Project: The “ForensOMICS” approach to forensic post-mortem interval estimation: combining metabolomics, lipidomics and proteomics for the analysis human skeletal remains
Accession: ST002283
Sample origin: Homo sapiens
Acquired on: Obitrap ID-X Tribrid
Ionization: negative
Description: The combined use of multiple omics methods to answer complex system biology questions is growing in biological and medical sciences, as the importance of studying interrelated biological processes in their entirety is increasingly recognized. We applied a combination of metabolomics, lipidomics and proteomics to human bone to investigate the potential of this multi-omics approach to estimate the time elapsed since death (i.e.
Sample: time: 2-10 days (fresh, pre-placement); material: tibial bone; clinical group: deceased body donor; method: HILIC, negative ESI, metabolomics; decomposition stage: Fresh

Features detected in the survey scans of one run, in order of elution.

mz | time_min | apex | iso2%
1002.699 | 8.51 | 8.5e4 | -
928.675 | 8.51 | 4.6e4 | -
1005.719 | 8.52 | 2.5e5 | -
1008.739 | 8.52 | 2.3e5 | -
868.654 | 8.52 | 1.6e5 | -
1034.719 | 8.52 | 1.5e5 | -
953.685 | 8.52 | 1.5e5 | -
986.696 | 8.52 | 1.1e5 | -
978.692 | 8.52 | 9.2e4 | -
643.374 | 8.52 | 8.5e4 | -
884.649 | 8.52 | 7.9e4 | -
1027.704 | 8.52 | 7.1e4 | -
653.582 | 8.52 | 6.1e4 | -
931.680 | 8.52 | 6.1e4 | -
721.597 | 8.52 | 5.8e4 | -
952.672 | 8.52 | 5.7e4 | -
747.609 | 8.52 | 5.6e4 | -
960.717 | 8.52 | 4.9e4 | -
960.677 | 8.52 | 4.7e4 | -
870.634 | 8.52 | 4.5e4 | -
1047.731 | 8.53 | 1.1e5 | -
1007.690 | 8.53 | 8.0e4 | -
1011.708 | 8.53 | 7.9e4 | -
901.676 | 8.53 | 5.0e4 | -
971.759 | 8.53 | 4.6e4 | -
832.660 | 8.54 | 1.3e5 | -
653.490 | 8.54 | 1.2e5 | -
929.681 | 8.54 | 1.1e5 | -
674.463 | 8.54 | 8.4e4 | -
767.576 | 8.54 | 8.0e4 | -
1076.840 | 8.54 | 6.4e4 | -
680.511 | 8.54 | 6.0e4 | -
733.551 | 8.54 | 5.9e4 | -
905.664 | 8.54 | 4.7e4 | -
793.579 | 8.54 | 4.5e4 | -
800.623 | 8.55 | 1.7e5 | -
801.625 | 8.55 | 1.5e5 | -
663.518 | 8.56 | 1.2e5 | -
724.517 | 8.57 | 2.7e5 | 18
678.527 | 8.57 | 2.6e5 | -
944.725 | 8.57 | 2.3e5 | -
649.550 | 8.57 | 1.5e5 | -
707.526 | 8.57 | 1.2e5 | -
564.533 | 8.57 | 9.9e4 | -
1075.836 | 8.57 | 5.7e4 | -
852.656 | 8.58 | 1.4e5 | -
883.644 | 8.58 | 1.3e5 | -
861.643 | 8.58 | 7.6e4 | -
873.628 | 8.59 | 5.9e4 | -
1012.710 | 8.59 | 5.8e4 | -
704.546 | 8.59 | 4.9e4 | -
1025.744 | 8.60 | 4.8e4 | -
760.578 | 8.61 | 7.8e4 | -
570.337 | 8.61 | 5.0e4 | -
741.565 | 8.62 | 2.6e5 | -
846.614 | 8.62 | 7.2e4 | -
887.668 | 8.62 | 6.3e4 | -
778.577 | 8.62 | 4.4e4 | -
826.640 | 8.63 | 1.0e5 | -
664.578 | 8.63 | 5.2e4 | -
991.696 | 8.64 | 2.6e5 | -
911.640 | 8.64 | 1.6e5 | -
797.611 | 8.64 | 1.1e5 | -
783.632 | 8.64 | 6.7e4 | -
927.665 | 8.64 | 6.0e4 | -
1037.737 | 8.64 | 5.2e4 | -
1178.775 | 8.65 | 2.6e5 | 31
1003.705 | 8.65 | 2.2e5 | -
1035.728 | 8.65 | 2.0e5 | -
1059.685 | 8.65 | 5.9e4 | -
811.569 | 8.65 | 5.4e4 | -
819.594 | 8.65 | 5.0e4 | -
1053.676 | 8.65 | 5.0e4 | -
362.939 | 8.65 | 4.9e4 | -
1063.708 | 8.65 | 4.4e4 | -
759.613 | 8.66 | 2.1e5 | -
626.526 | 8.66 | 1.2e5 | -
783.596 | 8.66 | 9.3e4 | -
1048.733 | 8.66 | 9.0e4 | -
653.546 | 8.66 | 8.7e4 | -
916.691 | 8.66 | 8.5e4 | -
1086.709 | 8.66 | 6.1e4 | -
960.716 | 8.66 | 5.4e4 | -
979.626 | 8.66 | 4.8e4 | -
737.592 | 8.67 | 2.7e5 | 15
953.747 | 8.67 | 1.7e5 | -
1021.716 | 8.67 | 1.7e5 | -
957.708 | 8.67 | 1.5e5 | -
970.750 | 8.67 | 1.4e5 | -
845.610 | 8.67 | 7.4e4 | -
871.626 | 8.67 | 6.7e4 | -
652.543 | 8.67 | 5.5e4 | -
885.630 | 8.68 | 1.8e5 | -
1004.708 | 8.68 | 1.5e5 | -
356.279 | 8.68 | 1.5e5 | -
1079.692 | 8.68 | 6.1e4 | -
632.488 | 8.68 | 1.9e5 | -
1029.721 | 8.68 | 1.4e5 | -
947.600 | 8.68 | 4.6e4 | -
1152.759 | 8.69 | 2.6e5 | 28
